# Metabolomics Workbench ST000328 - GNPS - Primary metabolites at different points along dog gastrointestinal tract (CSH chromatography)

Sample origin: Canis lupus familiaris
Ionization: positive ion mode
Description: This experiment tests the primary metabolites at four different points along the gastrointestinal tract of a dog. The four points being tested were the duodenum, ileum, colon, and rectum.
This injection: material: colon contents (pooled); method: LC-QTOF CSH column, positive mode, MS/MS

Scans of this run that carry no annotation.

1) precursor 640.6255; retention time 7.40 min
strong (>30%): 264.2646 282.2764 300.2912 622.6177
medium (5-30%): 60.0433 95.0841 265.2454 318.2994 604.5906 640.6185

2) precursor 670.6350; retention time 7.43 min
strong (>30%): 60.0440 282.2765 652.6268
medium (5-30%): 264.2644 265.2505 283.2890 300.2849 370.3719 634.6196 670.6391

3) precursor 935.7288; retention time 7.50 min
strong (>30%): 935.7241
weak (<5%): 135.1101 205.1523 567.2835 600.4341 773.7192 831.2502 905.1087 933.1957 933.2770

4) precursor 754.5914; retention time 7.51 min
strong (>30%): 754.5848
medium (5-30%): 59.0600 135.1177
weak (<5%): 95.0836 591.5259 617.4484 632.6844 677.7609 686.6125 688.5473

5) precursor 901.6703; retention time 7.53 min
strong (>30%): 901.6685
medium (5-30%): 121.0975
weak (<5%): 198.0776 287.1060 473.5229 572.4140 818.7145 824.6768 835.1447 842.1334

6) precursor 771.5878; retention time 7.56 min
strong (>30%): 79.9924
medium (5-30%): 80.0327 80.0765 226.9487 264.1385 362.9058 469.3440 498.8315 578.9664 756.0427

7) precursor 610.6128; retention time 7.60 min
strong (>30%): 302.3079 574.5950 592.6009
medium (5-30%): 60.0427 95.0837 266.2787 269.2911 284.2910 300.3184 326.3385

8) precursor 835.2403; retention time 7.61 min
strong (>30%): 73.0417 224.0754 355.0663 356.0747
medium (5-30%): 147.0652 207.0277 221.0826 284.0534 357.0678 358.0645

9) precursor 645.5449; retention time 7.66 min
strong (>30%): 645.5499
medium (5-30%): 57.0674 91.0665 227.9528 291.1234 337.1814 365.2942 441.3123 500.1938
weak (<5%): 69.0450

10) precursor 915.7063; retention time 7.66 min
strong (>30%): 915.7065
medium (5-30%): 263.2291
weak (<5%): 74.0309 147.9524 180.0293 257.9051 299.8907 351.2710 619.4695 673.1439

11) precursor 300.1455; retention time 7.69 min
strong (>30%): 106.0636 300.1440
medium (5-30%): 45.0356 57.0668 128.0782 195.0342 270.1071 282.1306
weak (<5%): 83.0875 128.1107

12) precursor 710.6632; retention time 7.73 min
strong (>30%): 692.6573
medium (5-30%): 165.0873 264.2683 282.2764 310.3076 328.3172 455.3788 674.6440 693.6664 710.6723

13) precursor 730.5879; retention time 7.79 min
strong (>30%): 730.5837
medium (5-30%): 137.0996 198.0782
weak (<5%): 59.0591 67.0560 214.1640 256.2577 259.1514 567.4929 667.6249

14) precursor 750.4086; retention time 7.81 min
strong (>30%): 709.3771
medium (5-30%): 471.4878 709.5833 710.0162 710.3800 710.4316
weak (<5%): 327.2876

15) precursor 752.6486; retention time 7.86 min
strong (>30%): 165.0900
medium (5-30%): 109.0992 205.1239 217.1942 251.1984 291.2621 453.3548 583.5311 711.3812 735.6555

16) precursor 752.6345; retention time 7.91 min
strong (>30%): 165.0889 711.3807
medium (5-30%): 95.0824 151.0705 165.1374 215.1753 413.3799 453.3994 676.2905 712.4038

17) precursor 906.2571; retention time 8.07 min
strong (>30%): 221.0823 281.0508 295.1062 355.0669 429.0825
medium (5-30%): 147.0684 341.0128 430.0827 577.1014 906.2454

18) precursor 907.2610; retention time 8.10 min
strong (>30%): 221.0849 281.0489 282.0540 355.0712 429.0869 430.0948 907.2595
medium (5-30%): 73.0472 341.0138 356.0735

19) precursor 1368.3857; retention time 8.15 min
strong (>30%): 355.0744 371.0927 429.0905 445.1263 446.1288 519.1254 725.1416
medium (5-30%): 356.2059 702.6239 1186.6978

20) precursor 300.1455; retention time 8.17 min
strong (>30%): 106.0617 118.9909 282.1467 300.1462
medium (5-30%): 55.0503 195.0663 200.9880 247.2163 265.2285 282.2726

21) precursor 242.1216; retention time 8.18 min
strong (>30%): 106.0622 150.0370 242.1242
medium (5-30%): 93.0556 151.8057 155.8891 168.0457 196.0698 224.0700 224.8015

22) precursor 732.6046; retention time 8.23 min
strong (>30%): 732.6002
medium (5-30%): 718.0797
weak (<5%): 163.0687 181.1245 184.0742 208.8727 367.2941 404.6573 569.5370 585.1577

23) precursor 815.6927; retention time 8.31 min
strong (>30%): 537.3762 784.2850 787.7037 815.6993
medium (5-30%): 287.1285 299.1414 547.3983 551.4134 577.4163 788.7074

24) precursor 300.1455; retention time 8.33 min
strong (>30%): 106.0618 150.0337 165.0364 252.0879 282.2730 300.1461
medium (5-30%): 93.0563 93.0942 106.1184 282.1274

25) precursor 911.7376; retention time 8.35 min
strong (>30%): 133.0971 275.1933 277.2105 494.3849 600.5085 612.4688 614.4775
medium (5-30%): 71.0281 202.2057 439.7910

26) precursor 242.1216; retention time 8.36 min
strong (>30%): 106.0623 107.0637
medium (5-30%): 80.8926 106.1116 107.0855 144.0100 152.0743 168.0457 196.0868 198.0858

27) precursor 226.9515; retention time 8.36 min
strong (>30%): 67.0603 84.9606 93.0690 185.0819
medium (5-30%): 85.0089 93.0929 103.8927 184.7838 185.1156 205.9309

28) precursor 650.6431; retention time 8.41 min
strong (>30%): 264.2676 282.2814 632.6257
medium (5-30%): 250.2457 252.2689 253.2694 280.2854 292.3134 344.8080 602.6254

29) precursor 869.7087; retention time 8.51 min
strong (>30%): 869.7005
medium (5-30%): 277.2118 390.3784 575.4997 589.4772 613.4788 671.6738
weak (<5%): 517.8367 538.8211 614.4796

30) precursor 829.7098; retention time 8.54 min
strong (>30%): 829.7062
medium (5-30%): 81.0660 285.1115 301.1419 415.3430 563.4105 565.4158 605.4393 801.6806
weak (<5%): 578.6269

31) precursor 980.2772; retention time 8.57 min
strong (>30%): 221.0848 281.0489 355.0713 429.0883 503.1078 980.2878
medium (5-30%): 295.0955 430.0864 504.1151 843.9727

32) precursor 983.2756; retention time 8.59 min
strong (>30%): 281.0430 282.0465 295.0934 355.0732 356.0697 429.0859 431.0835 505.0995 506.1095 983.2764

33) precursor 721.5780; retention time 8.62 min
strong (>30%): 397.2686 721.5738
medium (5-30%): 59.0616 181.1293 200.9902 312.8488 347.2866 378.8414 471.9126 634.5179

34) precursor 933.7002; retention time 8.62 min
strong (>30%): 933.6935
medium (5-30%): 59.0608
weak (<5%): 139.1109 253.8255 323.0832 486.3188 594.7027 613.5751 615.4685 850.6977

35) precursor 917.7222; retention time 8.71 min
strong (>30%): 917.7216
medium (5-30%): 45.0469
weak (<5%): 99.8756 232.9512 247.1990 317.2050 597.4848 600.5146 605.5018 637.4628

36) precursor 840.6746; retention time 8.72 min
strong (>30%): 45.0443
medium (5-30%): 45.0675 97.0978 111.1266 256.2095 442.8818 445.4659 471.1345 695.4105 806.7045

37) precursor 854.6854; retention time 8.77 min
strong (>30%): 59.0607 177.2092 465.6548 571.4985 603.9632 798.7294 836.7339 854.6966
medium (5-30%): 58.0011 511.7554

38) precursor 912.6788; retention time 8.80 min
strong (>30%): 277.2078 337.2704 437.3364 530.3794 601.5236 615.5045 654.4653 737.9840 806.7986
medium (5-30%): 613.4862

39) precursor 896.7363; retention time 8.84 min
strong (>30%): 896.7350
medium (5-30%): 205.1222
weak (<5%): 45.0456 243.1684 277.2107 295.2227 359.6882 602.5128 613.4814 893.7545

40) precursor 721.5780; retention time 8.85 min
strong (>30%): 59.0586 397.2832 398.2869
medium (5-30%): 304.9361 321.7195 397.3428 398.3322 448.9518 518.2015 688.8673

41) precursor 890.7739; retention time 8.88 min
strong (>30%): 231.1958 447.3801 573.4850 575.4870 577.5062 592.5101 595.4767 601.5069
medium (5-30%): 501.4281 599.4901

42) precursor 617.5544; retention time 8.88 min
strong (>30%): 89.0565 92.8999 124.0091 167.1441 187.9370 251.0789 269.3014 353.3380 370.7047 611.4965

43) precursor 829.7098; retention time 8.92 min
strong (>30%): 829.6984
medium (5-30%): 81.0686 151.0838 365.2953 369.2815 415.3541 416.3738 565.4313 574.4918 658.3898

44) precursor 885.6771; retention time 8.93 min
strong (>30%): 885.6822
medium (5-30%): 256.8369 343.2527 440.2470 471.3124 758.0449
weak (<5%): 185.0725 203.7599 487.8654 706.7559

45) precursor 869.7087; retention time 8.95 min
strong (>30%): 869.6998
weak (<5%): 123.1461 152.1736 182.8835 184.0739 264.9538 325.2222 606.5515 824.7353 838.7502

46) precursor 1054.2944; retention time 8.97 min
strong (>30%): 221.0805 281.0533 295.0993 355.0690 356.0610 429.0941 503.1046 1054.2865
medium (5-30%): 369.1014 415.0256

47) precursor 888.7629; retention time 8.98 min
strong (>30%): 179.1485 226.9595 575.5065 577.5176 591.4979 615.4727 615.5180
medium (5-30%): 540.2140 597.5020 853.7956

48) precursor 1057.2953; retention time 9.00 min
strong (>30%): 221.0850 281.0515 341.0187 355.0690 356.0695 357.0630 431.0872 503.0975 506.0958 1057.3010

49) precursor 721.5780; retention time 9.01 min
strong (>30%): 397.2782 455.3557
medium (5-30%): 283.6936 368.1443 395.2381 406.7633 491.0545 548.7511 608.2457 692.4455

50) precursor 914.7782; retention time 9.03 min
strong (>30%): 261.2270 599.4864 601.5168 601.5738 603.5427 613.4742 615.5031 617.5095
medium (5-30%): 95.0825 675.6844

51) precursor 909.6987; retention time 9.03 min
strong (>30%): 909.6871
medium (5-30%): 158.9581 279.2218 335.2048 550.1258 617.7571 712.1212 714.3290 782.1123 796.1637

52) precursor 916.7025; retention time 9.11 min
strong (>30%): 40.9594 45.0460 261.2212 277.6987 278.2083 598.4985 603.5347 615.5000 616.4982 617.5170

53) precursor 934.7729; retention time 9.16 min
strong (>30%): 59.0616 60.0812
medium (5-30%): 246.7587 525.1940 527.4738 593.5351 601.5101 771.7961 799.3807 934.7704

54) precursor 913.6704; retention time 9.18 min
strong (>30%): 107.0833 475.3649 504.8478
medium (5-30%): 312.7886 362.3344 639.8699 656.6861 689.4191 704.6351 717.1611

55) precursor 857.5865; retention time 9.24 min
strong (>30%): 857.5900
medium (5-30%): 215.8909 315.1949 354.7737 382.3160 471.2000 475.4434 529.1903 561.4729 572.1925

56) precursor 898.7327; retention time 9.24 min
strong (>30%): 898.7358
medium (5-30%): 67.0552 187.1353 613.4969 615.4653 616.5060 836.6200
weak (<5%): 237.1771 719.0486 891.2072

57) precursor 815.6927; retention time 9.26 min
strong (>30%): 549.4037 815.6919
medium (5-30%): 113.1253 163.0804 205.0807 285.1137 429.3252 536.3828 551.4294 591.4296

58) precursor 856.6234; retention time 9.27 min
strong (>30%): 211.0978 524.8529 559.4743 560.4760 560.5507 623.2707 687.8423 849.1115
medium (5-30%): 532.0217 815.6032

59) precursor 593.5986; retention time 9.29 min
strong (>30%): 309.3260 310.3054 327.3395 593.5920
medium (5-30%): 262.9105 308.9304 311.8134 338.3500 458.6768 524.3565

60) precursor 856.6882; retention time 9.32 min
strong (>30%): 856.6850
medium (5-30%): 305.6799 516.7932 583.9473 652.7134 852.4391
weak (<5%): 226.9467 264.9755 524.7875 773.6697

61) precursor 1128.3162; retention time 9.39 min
strong (>30%): 221.0811 295.1078 355.0697 429.0847 503.1084 1128.3153
medium (5-30%): 207.0265 369.1343 429.1359 1111.2324

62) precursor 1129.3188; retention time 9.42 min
strong (>30%): 221.0830 281.0490 355.0674 429.0920 430.0824 503.1050 1129.3038
medium (5-30%): 147.0686 295.0985 356.0677

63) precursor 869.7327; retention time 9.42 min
strong (>30%): 135.1145 571.4766 572.4794 573.4803 574.4617 574.4955 597.4863 852.7076
medium (5-30%): 133.0989 569.4499

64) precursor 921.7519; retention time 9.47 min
strong (>30%): 59.0608
medium (5-30%): 45.0447 921.7587

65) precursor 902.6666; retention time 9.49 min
strong (>30%): 902.6762
weak (<5%): 93.0669 97.0715 121.0974 226.0273 236.1694 267.3070 621.4775 623.4777 624.2065

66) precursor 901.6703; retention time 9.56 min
strong (>30%): 95.0867 121.0984 596.4664 617.4453 618.4394 619.4734 620.4578 622.4586 623.4844 895.2949

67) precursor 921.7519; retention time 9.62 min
strong (>30%): 59.0614 921.7628
medium (5-30%): 95.0886 208.0628 308.2494 310.3872 314.3743 337.2816 367.3059 626.5155

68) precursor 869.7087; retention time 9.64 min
strong (>30%): 869.7066
medium (5-30%): 277.2134 385.8091 394.8994 502.1404 571.4687 574.4904 580.5222 595.4539 598.8247

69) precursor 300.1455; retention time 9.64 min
strong (>30%): 106.0657 122.9670
medium (5-30%): 123.0242 208.0630 239.1723
weak (<5%): 123.0706 168.0410 188.0463 280.7304

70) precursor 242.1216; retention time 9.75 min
strong (>30%): 106.0627
medium (5-30%): 74.0004 80.9939 106.1059 106.1376 178.0741 196.0946 196.1663 198.0934 214.0828

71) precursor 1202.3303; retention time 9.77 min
strong (>30%): 221.0802 281.0475 295.1023 355.0641 429.0887 503.1020
medium (5-30%): 282.0493 294.9992 1039.7328 1164.4421

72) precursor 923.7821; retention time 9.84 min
strong (>30%): 45.0457

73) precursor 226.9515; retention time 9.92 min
strong (>30%): 90.9759 93.0581 134.1752 145.8354 170.8537 182.0673

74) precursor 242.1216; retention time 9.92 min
strong (>30%): 67.0369 91.0151 93.0578 106.0636 178.0705 214.0893 231.8376
medium (5-30%): 105.0658 213.0785 242.1212

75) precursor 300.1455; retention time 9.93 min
strong (>30%): 44.0478 48.0460 59.0633 60.0561 87.0613 87.0817 106.0654 119.1612 120.0775 282.1245

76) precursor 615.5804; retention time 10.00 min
strong (>30%): 615.5838
weak (<5%): 201.0797 206.0457 225.9514 241.0090 267.0243 388.1004 389.3209 524.1420 604.4098

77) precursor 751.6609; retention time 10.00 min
strong (>30%): 751.6535
medium (5-30%): 90.9793 352.8883
weak (<5%): 55.9123 59.0633 262.9207 565.7215 592.6956 624.1603 642.3553

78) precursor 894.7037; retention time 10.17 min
strong (>30%): 894.6976
weak (<5%): 131.9116 163.1422 450.2180 463.8727 567.3795 600.5093 605.7003 613.5713 879.4683

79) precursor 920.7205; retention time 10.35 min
strong (>30%): 920.7155
weak (<5%): 250.7578 282.9537 416.0427 629.5403 639.5886 698.5385 708.8492 852.6928 885.7933

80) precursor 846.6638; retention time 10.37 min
strong (>30%): 109.1023 145.1013 159.9406 217.2159 243.1942 518.4869 547.4587 551.5180 573.4918 577.5171

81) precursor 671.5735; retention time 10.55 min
strong (>30%): 303.2324 671.5751
medium (5-30%): 85.0986
weak (<5%): 55.0543 80.9459 194.9236 262.9173 303.2874 340.9120 657.9634

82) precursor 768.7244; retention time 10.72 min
strong (>30%): 71.0850 207.1016 219.1013
medium (5-30%): 177.0892 457.3972 499.4140 557.6122 627.5345 751.7119 752.6997

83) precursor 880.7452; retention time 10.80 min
strong (>30%): 880.7397
medium (5-30%): 45.0418 85.1015 227.2018 540.8951 582.5287 584.5606 600.4927 622.4936
weak (<5%): 544.4479

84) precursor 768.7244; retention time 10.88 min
strong (>30%): 207.0985 768.7278
medium (5-30%): 60.0796 113.1364 177.0879 207.1394 219.0967 291.0735 499.4127 751.6860

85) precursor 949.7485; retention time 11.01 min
strong (>30%): 881.7569
medium (5-30%): 882.7661
weak (<5%): 384.3806

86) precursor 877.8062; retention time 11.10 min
strong (>30%): 575.5084 577.5233 578.5231 579.5331 580.5331 603.5312 604.5286
medium (5-30%): 313.2732 576.5090 877.7931

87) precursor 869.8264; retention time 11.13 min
strong (>30%): 582.5511 584.5668
medium (5-30%): 583.5524

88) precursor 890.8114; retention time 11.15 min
strong (>30%): 591.5341
medium (5-30%): 577.5182 589.5190 592.5379 593.5436 603.5278 603.5789 605.5500 617.5345 890.8069

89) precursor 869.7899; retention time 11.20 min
strong (>30%): 582.5529 584.5639
medium (5-30%): 85.9495 131.0993 580.5050 582.6386 583.5534 639.5851
weak (<5%): 582.8679 794.3525

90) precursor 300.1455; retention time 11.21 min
strong (>30%): 106.0662 300.1417
medium (5-30%): 93.0649 106.0947 107.0699 147.0322 208.0542 282.1313 288.0338 298.1888

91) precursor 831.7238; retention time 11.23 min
strong (>30%): 151.0725 415.3607 831.7236
medium (5-30%): 69.0498 71.0843 109.1051 165.0936 177.0951 205.1241 387.3500

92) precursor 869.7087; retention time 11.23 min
strong (>30%): 144.9009 185.8456 442.8621 462.7853 522.9063 582.5470 584.5516 584.5861 603.3613 669.7943

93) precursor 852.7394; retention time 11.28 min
strong (>30%): 551.5023 579.5330

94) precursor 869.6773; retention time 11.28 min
strong (>30%): 869.6774
medium (5-30%): 504.5119 582.5276 606.7764
weak (<5%): 227.8143 367.6894 412.8511 412.9141 527.2410 772.3475

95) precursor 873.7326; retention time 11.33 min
strong (>30%): 873.7328
medium (5-30%): 575.4979 617.5136
weak (<5%): 40.0392 573.4635 599.4956 601.5403 602.1440 707.9337 780.8452

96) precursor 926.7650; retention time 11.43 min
strong (>30%): 926.7654
medium (5-30%): 189.9968 347.9814
weak (<5%): 49.9494 247.0456 502.9674 674.6064 767.4045 858.7751 860.7262

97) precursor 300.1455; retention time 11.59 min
strong (>30%): 106.0648
medium (5-30%): 106.1198 109.0987 224.0470 241.1788 252.0932

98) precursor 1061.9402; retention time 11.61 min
strong (>30%): 1061.9419
medium (5-30%): 503.4327
weak (<5%): 120.1587 286.1370 603.5540 678.3113 938.6406 1003.9125 1018.1992 1056.3425

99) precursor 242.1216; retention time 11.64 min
strong (>30%): 106.0667 242.1193
medium (5-30%): 93.0571 108.0791 164.0487 168.0411 168.0860 170.1968 182.0542 182.1155

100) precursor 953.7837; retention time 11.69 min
strong (>30%): 885.7924
medium (5-30%): 886.7993
weak (<5%): 886.0052

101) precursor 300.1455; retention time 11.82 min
strong (>30%): 93.0615 106.0646 300.1441
medium (5-30%): 45.0323 65.0374 150.0309 168.2068 208.0630 252.0810 282.1188

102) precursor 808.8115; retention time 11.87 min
strong (>30%): 83.0851 410.8638 507.5232 521.5275 535.5350 549.5524 563.5901
medium (5-30%): 97.0933 256.2646 577.5961

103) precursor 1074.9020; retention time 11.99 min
strong (>30%): 81.0675 151.1505 187.0733 191.1850 229.1946 253.1137 265.1064 295.1746 325.2811 567.4365

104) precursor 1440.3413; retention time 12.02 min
strong (>30%): 729.6454 730.6469 731.6660
medium (5-30%): 251.1490 331.9092 730.7774 731.4555 732.6690 1064.7996 1103.3623

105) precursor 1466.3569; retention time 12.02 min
strong (>30%): 757.6882 758.6743
medium (5-30%): 299.9118 605.6832 729.6430 730.6453 731.6723 732.9706 759.7043 1058.2294

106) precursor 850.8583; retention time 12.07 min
strong (>30%): 535.5577 549.5507 577.5925 591.6079
medium (5-30%): 69.0698 97.0947 139.1522 257.2332 521.5219 577.5049

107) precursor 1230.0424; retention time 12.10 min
strong (>30%): 828.6925
medium (5-30%): 431.3467 813.6816 814.6896 815.6746 828.8506 829.7019 963.7368
weak (<5%): 828.9636

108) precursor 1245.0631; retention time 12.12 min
strong (>30%): 828.7011 829.7021 1004.0324
medium (5-30%): 165.0936 431.3446 827.6909 829.8426 830.7008 869.7124 1040.6610

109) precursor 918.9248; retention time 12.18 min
strong (>30%): 423.4178 533.5256 561.5626 575.5737 589.5925 619.6401
medium (5-30%): 85.0979 97.1050 153.1613 395.3869

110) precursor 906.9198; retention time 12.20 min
strong (>30%): 563.5855 577.5915 605.6059
medium (5-30%): 83.0830 367.3628 549.5483 591.6047 605.5200 606.6297 633.6697

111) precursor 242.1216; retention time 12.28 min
strong (>30%): 106.0637 170.0576
medium (5-30%): 93.0533 97.9479 131.0827 131.1065 132.0278 168.0524 168.1066 182.0590

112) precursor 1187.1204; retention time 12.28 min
strong (>30%): 109.0992 121.0991 149.1312 184.0823 328.3211 409.3885 548.3911 942.6646 949.2512 998.7117

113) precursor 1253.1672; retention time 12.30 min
strong (>30%): 81.0675 123.1149 133.1044 191.1786 201.1541 285.2515 733.6634 923.9013 953.8862 1140.0276

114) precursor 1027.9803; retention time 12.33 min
strong (>30%): 695.7050 983.9883 1027.9733
medium (5-30%): 287.2740 355.3379 369.3487 739.6928 984.9916
weak (<5%): 175.1437

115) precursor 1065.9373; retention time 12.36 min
strong (>30%): 1065.9305
weak (<5%): 46.0303 202.8349 216.9154 216.9397 442.7616 677.5428 721.6118 950.3392 958.2737

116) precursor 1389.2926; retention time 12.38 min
strong (>30%): 71.0835 84.0891 109.1025 121.0928 135.1125 145.1044 149.1282 217.1906 231.2057 271.2349

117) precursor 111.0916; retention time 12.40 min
strong (>30%): 42.0374 56.0508 96.0690 111.0878
medium (5-30%): 42.0552 48.9634 57.0835 81.0456

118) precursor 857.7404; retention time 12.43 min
strong (>30%): 165.0902 441.3723 857.7342
medium (5-30%): 71.0835 179.1080 205.1275 429.3581 443.3867 591.4449 593.4247
